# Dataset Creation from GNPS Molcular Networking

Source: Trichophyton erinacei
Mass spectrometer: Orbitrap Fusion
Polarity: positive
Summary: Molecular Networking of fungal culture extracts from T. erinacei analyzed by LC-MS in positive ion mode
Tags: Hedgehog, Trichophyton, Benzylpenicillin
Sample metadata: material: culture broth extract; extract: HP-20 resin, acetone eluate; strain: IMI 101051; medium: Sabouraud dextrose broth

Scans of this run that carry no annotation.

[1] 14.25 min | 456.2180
286.074|10000
341.142|8706
438.147|3213
287.056|2095
284.008|1493
399.204|1282
341.991|1240
171.058|1052
266.096|663
439.164|436
227.185|352
173.026|339
295.214|242
323.251|240

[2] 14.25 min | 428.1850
410.143|10000
380.083|4238
411.107|2534
327.087|2163
309.079|1299
381.109|974
362.098|713
382.144|560
328.087|513
310.068|249
279.106|231

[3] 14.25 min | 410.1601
362.125|10000
309.105|9775
366.101|9092
281.084|4297
380.114|2678
392.091|2461
367.118|1959
310.127|1854
363.055|1750
261.046|1744
291.023|1732
338.092|1130
364.019|1110
392.964|909
233.001|839
299.176|793
282.098|772
327.108|677
381.087|652
382.045|505
292.064|502
365.144|478
263.078|429
348.071|413
251.090|395
265.130|356
261.974|320
330.033|319
349.117|317
339.197|274
328.058|272
279.020|245
346.089|241
300.167|216
350.107|216

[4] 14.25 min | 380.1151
362.081|10000
279.072|4500
363.161|4482
261.019|2012
280.046|1393
334.101|1063
262.089|693
233.169|384
335.045|264
352.146|223

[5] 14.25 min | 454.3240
426.287|10000
341.168|2360
427.250|1875
436.282|867
409.291|672
342.163|415
313.246|348

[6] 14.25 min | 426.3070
409.311|10000
352.235|7471
341.163|4172
239.200|2395
410.250|1530
381.221|1489
408.419|1332
313.204|1166
353.237|1072
211.203|801
188.130|450
296.243|328
342.223|306
240.166|295
154.149|251
314.265|225

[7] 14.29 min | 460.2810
443.231|10000
386.220|7734
375.165|3779
444.268|2693
273.187|2571
442.303|2078
387.222|1763
415.239|1359
347.164|853
245.211|683
341.141|557
296.189|535
274.171|444
188.140|418
376.140|375
416.267|375
348.207|322
239.118|297
313.335|274
445.104|229
358.142|224
222.082|221
211.201|212

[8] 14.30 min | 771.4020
753.371|10000
743.421|3652
754.398|3430
744.355|1295
601.293|1281
658.312|1230
640.295|607
669.383|365
556.256|340
488.242|310
602.325|297
659.353|287
431.275|273
726.330|239
573.311|233
641.355|218

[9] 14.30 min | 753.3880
735.391|10000
640.334|8369
725.344|7764
595.293|5356
476.228|5142
736.370|4944
726.376|3770
641.339|3032
623.296|2651
600.291|2405
596.276|2125
448.257|1760
611.255|1366
477.236|1343
724.346|1293
606.399|1241
583.349|1177
453.217|1158
510.256|1095
419.244|1031
622.418|970
548.249|831
624.348|806
318.161|802
601.303|790
612.274|754
290.093|737
431.233|681
708.296|656
378.137|547
403.225|529
549.306|519
449.208|514
538.301|482
493.178|475
737.307|464

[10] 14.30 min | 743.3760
556.240|10000
669.327|8823
726.326|5200
557.258|4072
727.357|3872
640.300|3103
670.359|2878
641.306|2830
658.284|2637
499.302|2161
505.323|1687
528.265|1417
659.304|1382
443.200|1361
725.416|1103
500.347|1082
386.248|1007
698.344|977
630.337|772
642.260|714
529.285|713
601.363|638
387.133|624
444.270|592
557.866|571
471.285|466
613.307|462
631.238|449
335.208|434
699.303|419
573.298|396
472.317|391
409.258|376
488.072|366
410.290|289
358.395|283

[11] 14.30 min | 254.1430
209.137|10000
155.064|4893
185.102|4783
183.136|1545
210.052|1382
140.079|1113
140.992|1008
237.160|865
156.072|500
186.084|466
212.065|439
226.249|361
114.122|326
184.095|237
131.047|214

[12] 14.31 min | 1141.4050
1084.378|10000
755.350|9185
1085.415|8765
761.263|7744
756.375|3999
762.229|3496
812.346|3494
591.199|3430
1124.375|3047
1086.387|2803
1123.427|2495
1097.404|2102
813.343|1913
648.282|1721
874.303|1633
858.433|1591
931.430|1337
840.317|1309
783.286|1306
971.374|1294
1098.407|1219
1012.282|1184
545.298|1074
1011.369|1050
909.328|1027
1061.389|1021
972.389|1019
592.217|977
932.239|947
1066.419|906
875.292|822
535.232|797
534.232|777
704.143|759
859.361|755
705.169|748

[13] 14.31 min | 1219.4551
838.363|10000
839.350|7764
837.341|5557
840.298|1600
1123.435|1492
400.248|1005
836.345|979
1201.474|942
1202.553|702
458.312|676
456.293|466
457.301|444
668.248|418
399.167|392
952.417|376
459.034|368
1104.456|341
1174.541|316
841.189|311
1066.553|270
667.362|264
953.327|247
763.162|228
1166.507|224
550.111|218
1148.449|210
669.401|202

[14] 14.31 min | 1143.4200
1085.404|10000
756.359|7827
1086.374|7080
762.269|5190
1124.525|4226
813.391|3391
755.359|3091
592.188|2927
757.363|2764
761.206|2502
763.261|2339
1012.311|2122
859.380|2112
1087.567|1904
1098.443|1852
875.340|1725
591.302|1439
1125.513|1384
841.348|1271
784.236|1241
932.443|1226
812.477|1147
874.412|1058
1067.418|976
972.381|941
1068.518|865
1029.286|859
649.310|834
814.400|833
534.119|792
704.319|778
1084.339|704
797.159|635
574.229|620
857.416|591
1106.352|577

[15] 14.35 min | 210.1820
182.098|10000
165.099|6519
167.041|2399
183.038|2188
193.080|1855
192.058|1104
166.180|928
115.077|911
168.082|651
181.041|517
195.084|444
194.167|389

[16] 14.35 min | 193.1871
175.154|10000
105.074|3481
165.007|3147
107.122|2842
166.009|1271
119.119|925
133.132|740
87.112|659
135.162|338
151.117|246
70.079|240

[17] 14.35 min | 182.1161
165.069|10000
155.143|5742
138.167|4097
166.083|2037
167.081|1808
115.027|1285
127.129|914
69.979|787
153.072|451
168.123|313
154.196|300
155.952|282

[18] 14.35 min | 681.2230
518.170|10000
437.172|3564
663.214|2957
519.179|2382
380.146|1946
302.126|1381
636.235|1078
245.079|1057
664.200|1042
546.180|773
438.175|620
274.142|533
420.163|525
637.211|483
381.171|330
500.179|268
392.113|234
534.136|208

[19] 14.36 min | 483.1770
437.151|10000
465.150|8452
302.089|1527
438.026|447
466.038|370
274.044|350
182.065|315
454.285|285
435.385|260
464.117|206
424.814|204
296.053|204

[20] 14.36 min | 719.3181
700.390|10000
683.245|7822
701.295|7671
691.308|7046
674.299|6958
676.418|6021
702.196|5425
675.234|4253
493.204|3960
654.231|3723
684.233|3694
685.944|3181
606.373|3135
605.277|3130
464.376|3118
690.239|3057
451.167|2250
673.315|2144
382.088|2140
485.942|2017
645.269|1990
515.052|1908
622.255|1906
546.398|1904
488.163|1874
710.698|1815
648.161|1803
651.283|1733
503.312|1722
239.925|1624
332.162|1583
609.213|1573
379.207|1544
407.189|1542
587.172|1487
688.148|1445

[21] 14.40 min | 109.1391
66.953|10000
81.003|2360

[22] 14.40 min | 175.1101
119.059|10000
133.096|9741
147.180|4111
95.023|2917
80.993|2915
107.132|949
147.989|762
93.029|640
91.124|373
134.054|281

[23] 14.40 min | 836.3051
399.170|10000
666.321|5225
721.277|4097
456.177|3916
667.306|1757
722.311|1720
400.112|1368
286.177|1350
457.188|1127
551.299|1018
818.339|887
703.300|800
284.173|653
724.393|614
664.319|582
552.270|577
341.235|516
704.333|516
438.109|504
353.143|491
534.145|396
648.313|365
268.258|341
739.348|322
523.160|312
580.124|307
569.215|301
421.132|275
723.507|260
694.500|248
685.291|240
286.977|235
740.274|235
608.158|218
819.425|217

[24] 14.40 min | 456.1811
286.151|10000
341.104|6255
438.102|2316
287.142|1276
342.143|897
398.993|886
284.029|859
266.188|760
171.023|627
439.136|501
323.274|402
340.105|342
435.976|318
256.153|314
171.918|257
399.975|255
429.272|230
409.130|219
278.026|212
428.201|206

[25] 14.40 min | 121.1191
93.037|10000
105.095|1619
79.037|1074
94.079|203

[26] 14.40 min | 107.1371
79.011|10000
91.090|3374
80.015|411
91.916|206

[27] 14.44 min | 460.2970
443.232|10000
386.199|7324
375.180|3989
444.207|3091
273.111|2142
442.292|1652
415.298|1494
387.227|1398
347.238|1236
245.137|601
341.173|565
416.312|503
296.210|464
376.075|457
274.152|406
188.100|387
358.238|329
348.192|290
297.103|238
239.091|229

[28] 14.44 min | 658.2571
640.264|10000
630.303|6768
639.260|5679
641.308|3894
621.220|3396
544.209|2844
631.310|2717
622.252|2295
542.227|2047
460.383|1913
612.809|1910
629.281|1899
529.015|1766
526.165|1454
454.038|1417
541.370|1371
369.226|1263
532.072|1254
302.237|1247
582.051|1236
567.309|1157
596.260|1136
435.084|1089
615.098|1073
545.165|1072
404.033|1047
528.200|1039
527.190|1038
546.285|958
578.139|947
543.302|938
530.105|828
585.400|811
367.085|797
340.298|789
489.068|781

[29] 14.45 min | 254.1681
209.132|10000
155.107|5957
185.149|5181
183.100|1696
86.081|1366
210.060|1090
226.140|963
141.026|876
140.075|739
186.158|611
87.001|376
114.018|361
212.207|319
227.024|295
184.164|279
207.989|205

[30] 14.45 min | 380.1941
352.163|10000
353.064|4170
362.192|3196
351.193|2158
333.131|2084
265.271|2063
334.256|2056
361.295|1869
335.255|1609
237.129|1482
264.209|1456
305.174|1166
267.033|1107
221.161|944
336.395|917
306.062|840
309.941|783
293.138|720
200.912|648
363.020|640
278.943|601
364.084|583
293.995|569
338.037|552
251.038|543
324.155|522
339.108|500
295.150|482
318.081|477
165.925|469
321.206|435
322.071|432
325.872|417
268.203|409
349.875|393
213.205|385

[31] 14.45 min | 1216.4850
836.331|10000
837.345|1676
456.189|1081
399.191|883
666.296|559
761.301|318
1101.444|296
721.345|211
835.543|209
949.382|201

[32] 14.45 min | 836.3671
399.197|10000
666.285|5205
456.258|4126
721.314|3313
286.262|1809
400.223|1429
551.318|1428
722.358|1353
667.216|1329
438.155|1158
341.102|959
703.248|919
457.122|786
353.167|657
723.421|652
381.229|529
739.182|493
665.585|417
552.361|410
704.297|408
818.333|378
819.263|365
664.225|300
287.182|290
740.332|288
284.173|262
648.288|245
580.285|234
268.099|229
439.123|220
579.187|208
523.364|208

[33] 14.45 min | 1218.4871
837.328|10000
836.347|4055
838.346|1837
399.182|833
456.311|758
667.283|674
1102.015|545
1199.492|522
666.255|446
457.154|353
400.140|350
819.462|281
950.415|249
721.259|224

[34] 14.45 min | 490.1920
472.192|10000
471.085|8691
461.236|7954
462.137|6694
419.092|4951
445.225|3315
473.208|2319
444.164|2178
442.121|1897
446.309|1877
443.234|1873
454.244|1835
447.747|1713
376.236|1631
330.242|1561
280.135|1558
358.104|1461
390.178|1414
391.248|1381
359.128|1376
415.196|1317
463.458|1311
460.145|1263
325.153|1202
430.169|1196
424.121|1110
377.086|1070
453.122|1017
433.217|972
426.150|906
401.075|835
410.222|818
441.123|784
317.108|782
364.161|782
373.088|773

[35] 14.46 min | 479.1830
261.100|10000
408.186|8550
461.118|4333
407.374|4106
409.135|2656
436.156|1862
460.125|1608
255.948|1467
366.118|1298
254.193|1204
324.193|1063
392.116|1044
236.077|1003
394.150|974
392.953|954
410.135|931
442.430|804
415.304|802
378.992|747
262.036|714
299.125|697
332.086|692
232.871|684
395.278|673
463.345|649
326.114|646
231.125|645
349.247|578
354.130|572
316.210|570
421.323|565
308.243|516
423.132|507
347.909|467
224.183|454
338.948|447

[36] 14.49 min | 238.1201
210.058|10000
211.065|2208
209.120|1239
219.131|605
194.208|293
195.101|263
221.223|243
220.139|243
191.125|215
223.123|206

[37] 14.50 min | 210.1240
182.099|10000
165.047|6968
181.178|2891
167.120|2427
183.099|2021
193.044|1749
192.158|1664
166.052|926
115.049|857
191.218|822
194.136|733
141.082|665
180.120|593
153.059|508
151.034|472
168.196|456
149.152|443
142.117|415
97.993|371
154.975|295
110.118|281
195.064|278
205.032|253
138.070|247
169.136|207

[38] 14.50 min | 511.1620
493.144|10000
445.112|9663
492.115|8696
481.952|7515
483.050|6631
475.182|6489
387.177|5288
415.275|4209
496.735|4087
396.123|3857
480.890|3379
343.185|3320
465.250|2798
372.459|2629
371.184|2345
243.116|2311
466.061|1879
421.083|1859
448.497|1803
464.139|1674
496.084|1648
358.045|1639
454.249|1581
269.962|1522
316.087|1483
402.040|1432
450.337|1395
392.881|1392
503.235|1385
380.099|1368
198.972|1295
470.234|1287
418.160|1281
453.287|1277
244.940|1207
313.972|1202

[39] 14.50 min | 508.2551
480.285|10000
490.271|9810
491.221|6240
481.199|5576
463.180|3315
462.115|2971
472.168|2908
464.192|2289
489.199|2240
361.148|1697
363.141|1630
343.157|1577
491.863|1465
393.143|1326
495.871|1322
499.205|1295
436.144|1268
479.072|1209
391.198|1180
448.146|1172
396.169|1108
395.145|1077
438.204|1060
476.299|1050
397.150|1017
501.507|951
421.093|915
392.145|833
433.196|815
379.176|804
486.537|802
329.065|797
377.897|793
493.988|786
465.215|782
460.975|750

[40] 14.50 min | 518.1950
245.067|10000
302.100|9326
473.154|8384
274.124|7373
500.150|5059
371.091|4263
501.097|3010
474.094|2661
203.106|1396
217.142|1172
303.058|1016
372.086|942
246.076|856
275.043|841
229.077|636
399.092|593
502.010|455
490.119|360
257.048|353
157.003|268
475.107|237
353.068|225
189.080|220
